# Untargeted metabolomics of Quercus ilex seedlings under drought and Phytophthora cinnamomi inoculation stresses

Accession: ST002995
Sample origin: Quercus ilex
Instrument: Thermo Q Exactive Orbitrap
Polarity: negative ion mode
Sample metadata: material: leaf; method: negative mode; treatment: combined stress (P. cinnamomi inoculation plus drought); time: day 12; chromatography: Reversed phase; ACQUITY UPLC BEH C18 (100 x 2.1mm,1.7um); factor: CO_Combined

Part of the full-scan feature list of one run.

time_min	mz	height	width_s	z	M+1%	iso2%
4.11	551.0389	1.3e6	3	2	59	-
4.11	864.1903	9.7e5	28	-	-	-
4.11	329.0876	8.7e5	3	-	-	-
4.12	483.1143	6.7e6	3	1	24	5
4.12	327.1084	9.7e5	3	1	16	-
4.12	415.1244	8.4e5	3	1	21	-
4.13	437.1088	3.5e6	3	1	22	-
4.13	603.0702	3.0e6	3	2	64	-
4.13	652.1328	1.3e6	5	2	82	-
4.13	225.0767	1.0e6	3	1	15	-
4.14	112.9822	2.2e6	3	-	-	-
4.14	319.1184	9.9e5	3	1	18	-
4.14	501.1828	9.4e5	3	1	20	-
4.14	864.6924	8.9e5	20	1	69	-
4.15	963.1753	1.1e6	4	1	47	20
4.15	746.0941	1.0e6	3	2	85	-
4.15	439.1608	3.2e6	3	1	22	4
4.15	457.1715	2.1e6	3	1	26	-
4.15	584.1060	9.6e5	3	2	77	-
4.16	348.1298	5.2e6	4	1	15	3
4.16	377.0876	3.6e6	4	1	22	3
4.16	161.0818	9.1e5	3	-	-	-
4.16	181.0506	5.1e6	3	1	10	-
4.16	175.0974	9.5e5	3	1	12	-
4.17	405.0859	3.7e6	3	1	18	-
4.17	144.0453	1.9e6	3	-	-	-
4.17	647.1981	1.0e6	5	-	-	-
4.17	431.1556	4.5e6	2	1	19	3
4.17	593.1300	9.9e5	4	1	29	-
4.17	477.1614	9.7e5	3	1	23	-
4.17	407.1345	8.3e5	5	1	23	-
4.18	858.0662	1.2e6	3	2	93	-
4.18	677.2084	1.0e6	3	1	38	-
4.19	151.0399	6.0e6	10	-	-	-
4.19	542.0337	1.7e6	3	2	48	-
4.19	91.0036	6.6e6	30	-	-	-
4.19	469.1714	3.9e6	3	1	26	5
4.19	142.9750	1.0e6	119	-	-	-
4.20	113.9887	6.0e6	19	-	-	-
4.20	447.1871	1.1e6	3	1	20	-
4.21	219.1236	2.5e6	3	1	10	-
4.21	121.0294	4.7e6	3	1	8	-
4.22	177.0192	4.3e6	3	1	10	-
4.22	337.1057	1.3e6	2	1	13	-
4.22	291.0122	9.1e5	2	-	-	-
4.23	395.1921	6.3e6	4	1	21	4
4.24	382.1142	4.0e6	3	1	18	3
4.24	112.9816	2.3e6	7	-	-	-
4.24	175.0611	2.7e6	3	1	9	-
4.24	112.9820	2.2e6	7	-	-	-
4.24	822.0997	1.2e6	3	2	85	-
4.24	567.0966	1.2e6	4	1	34	-
4.25	445.1351	1.6e6	3	1	22	-
4.25	827.1232	1.2e6	3	1	40	14
4.25	551.0807	9.5e5	4	-	-	-
4.26	467.0361	9.5e5	3	2	45	-
4.26	417.1401	8.1e5	3	1	18	-
4.27	165.0192	2.1e6	4	1	10	-
4.27	392.0385	7.8e5	3	2	35	-
4.27	686.0650	9.2e5	6	2	82	-
4.28	541.1691	2.7e6	3	1	26	-
4.28	413.1664	8.1e5	3	1	20	-
4.29	647.1981	4.4e6	3	1	37	9
4.29	511.1793	2.0e6	3	1	25	-
4.29	455.1559	9.9e5	4	1	22	-
4.29	579.1504	4.3e6	3	1	36	8
4.29	650.0729	1.6e6	3	2	76	-
4.29	807.0945	1.1e6	4	2	88	-
4.30	151.0399	4.9e6	6	-	-	-
4.30	177.0192	1.7e6	3	1	10	-
4.30	677.2082	9.5e5	3	1	41	-
4.30	523.1665	2.8e6	2	1	23	6
4.30	631.2031	1.0e6	3	1	39	-
4.31	179.0349	7.5e6	3	1	10	-
4.31	425.1453	4.2e6	3	1	24	-
4.31	175.0975	1.7e6	3	-	-	-
4.31	293.0279	7.7e5	3	1	14	-
4.31	449.1089	1.7e6	3	1	19	-
4.31	436.0875	8.0e5	3	-	-	-
4.32	535.0857	1.1e6	3	1	26	-
4.32	285.0979	8.0e5	3	1	16	-
4.33	409.0598	1.5e6	3	1	24	-
4.33	391.1245	2.9e6	3	1	20	-
4.34	453.1191	1.8e6	3	1	27	-
4.34	483.1137	9.0e5	4	1	30	-
4.34	501.1828	2.0e6	3	1	24	10
4.34	349.1137	1.5e6	3	1	17	-
4.34	243.0484	1.3e6	3	1	11	-
4.34	652.1327	1.3e6	5	-	-	-
4.34	453.0675	1.2e6	3	1	19	-
4.35	175.0611	3.3e6	3	1	8	-
4.35	112.9817	2.1e6	7	-	-	-
4.35	325.0927	2.1e6	4	1	18	-
4.35	143.0348	1.3e6	3	-	-	-
4.35	686.0652	9.9e5	3	2	79	-
4.35	395.1920	1.7e6	4	1	21	-
4.35	101.0243	1.1e6	204	-	-	-
4.36	417.1405	1.5e6	3	1	21	-
4.36	729.1457	6.9e6	3	1	37	14
4.37	609.0523	8.1e5	3	2	57	-
4.38	677.2084	9.6e5	2	1	34	-
4.38	538.0557	1.7e6	3	2	58	-
4.38	576.0533	1.1e6	3	2	55	-
4.39	429.1036	9.5e5	3	1	17	-
4.39	355.1033	3.8e6	3	1	16	-
4.40	347.0770	5.7e6	3	1	18	3
4.41	112.9818	2.2e6	10	-	-	-
4.41	112.9820	2.2e6	7	-	-	-
4.41	593.1301	1.6e6	3	1	34	-
4.41	508.1008	1.2e6	3	2	63	-
4.41	597.1065	1.1e6	3	2	65	-
4.41	395.1346	1.2e6	4	1	21	-
4.42	523.1666	5.0e6	3	1	26	8
4.42	652.6344	1.0e6	3	1	13	-
4.42	625.1402	8.2e5	3	1	27	-
4.42	216.9283	7.9e5	21	-	-	-
4.43	431.1194	2.3e6	3	1	23	-
4.43	437.1088	1.9e6	3	1	25	-
4.43	395.1921	8.2e5	3	1	17	-
4.43	503.1772	4.2e6	2	1	24	4
4.44	407.0982	4.4e6	3	1	21	4
4.44	587.0572	2.5e6	3	2	61	-
4.44	601.0543	1.0e6	3	2	76	-
4.44	501.1723	1.0e6	2	1	25	-
4.44	609.0522	8.6e5	3	2	50	-
4.45	613.1118	1.7e6	3	1	35	33
4.45	199.0975	1.5e6	3	1	12	-
4.46	477.1379	3.4e6	3	1	16	-
4.46	691.1279	2.5e6	3	1	37	8
4.46	623.1406	2.0e6	2	1	30	-
4.46	341.1238	1.4e6	3	1	22	-
4.46	645.1224	4.8e6	3	1	38	10
4.46	493.1539	2.4e6	3	1	21	5
4.46	575.1191	2.0e6	3	-	-	-
4.46	415.1374	1.3e6	3	1	17	-
4.47	300.1087	3.7e6	3	1	15	-
4.47	677.1868	1.3e6	2	1	35	-
4.47	91.0036	6.2e6	4	-	-	-
4.47	576.1269	5.4e6	3	2	60	-
4.47	351.1294	4.2e6	2	1	18	4
4.48	453.1614	2.7e6	3	1	19	-
4.48	436.0879	1.1e6	3	1	23	-
4.48	389.0878	1.0e6	8	1	25	-
4.48	437.0725	8.8e5	3	1	23	-
4.49	319.0821	6.5e6	3	1	17	2
4.49	401.0876	2.8e6	3	1	20	-
4.49	337.0928	1.6e6	2	1	17	-
4.49	433.0751	1.1e6	2	1	21	-
4.49	287.0560	9.8e5	3	1	13	-
4.49	417.0592	8.3e5	2	-	-	-
4.49	153.0192	5.1e6	34	-	-	-
4.49	541.0257	3.8e6	3	2	49	-
4.49	241.1081	3.5e6	3	1	16	-
4.49	110.9757	1.8e6	6	-	-	-
4.49	663.0624	1.6e6	3	2	62	-
4.50	587.1980	4.7e6	3	1	30	6
4.50	571.2030	2.3e6	3	1	26	10
4.50	639.1694	2.0e6	3	1	32	10
4.50	439.1221	1.6e6	2	1	23	-
4.50	423.1061	1.3e6	3	1	18	-
4.50	487.2185	1.1e6	2	1	29	-
4.50	360.1087	8.1e5	2	-	-	-
4.50	229.0691	2.8e6	3	1	9	-
4.50	259.0586	2.3e6	3	1	7	-
4.50	553.2135	1.1e6	3	1	24	-
4.50	609.1800	1.1e6	3	1	28	-
4.50	593.1298	9.5e5	3	1	37	-
4.50	703.2815	8.9e5	2	1	40	-
4.50	617.2086	7.9e5	2	1	31	-
4.51	153.0192	4.8e6	97	-	-	-
4.51	429.1037	2.0e6	2	1	19	-
4.51	384.1298	1.1e6	3	1	16	-
4.51	327.0720	3.3e6	3	1	16	5
4.51	323.0325	2.0e6	3	1	16	36
4.51	409.1502	2.0e6	3	1	26	-
4.51	215.0350	1.8e6	3	1	16	-
4.51	407.1558	1.7e6	3	1	21	-
4.51	217.0505	1.5e6	3	1	12	-
4.51	391.1012	1.4e6	3	1	11	-
4.51	407.1172	8.5e5	2	1	13	-
4.52	439.1608	1.3e6	4	1	22	-
4.52	361.1123	1.0e6	2	1	18	-
4.52	551.0389	1.9e6	3	2	52	-
4.53	403.1608	3.1e6	2	1	18	-
4.53	112.9817	2.0e6	5	-	-	-
4.53	429.1399	1.3e6	4	1	17	-
4.53	587.0570	1.2e6	3	2	53	-
4.53	473.1663	1.4e6	3	1	21	-
4.54	531.1928	6.6e6	3	1	22	5
4.54	617.0494	3.6e6	3	2	62	-
4.54	477.0674	2.9e6	4	1	21	-
4.54	519.1716	1.0e6	3	1	25	32
4.54	583.1642	8.8e5	3	1	19	-
4.54	485.1875	7.7e5	3	1	19	-
4.54	377.1240	8.8e5	3	1	24	-
4.55	113.9888	6.8e6	25	-	-	-
4.55	91.0036	6.4e6	10	-	-	-
4.55	335.0771	6.1e6	3	1	18	3
4.55	503.1772	4.2e6	3	1	27	5
4.55	357.0590	2.9e6	3	1	14	-
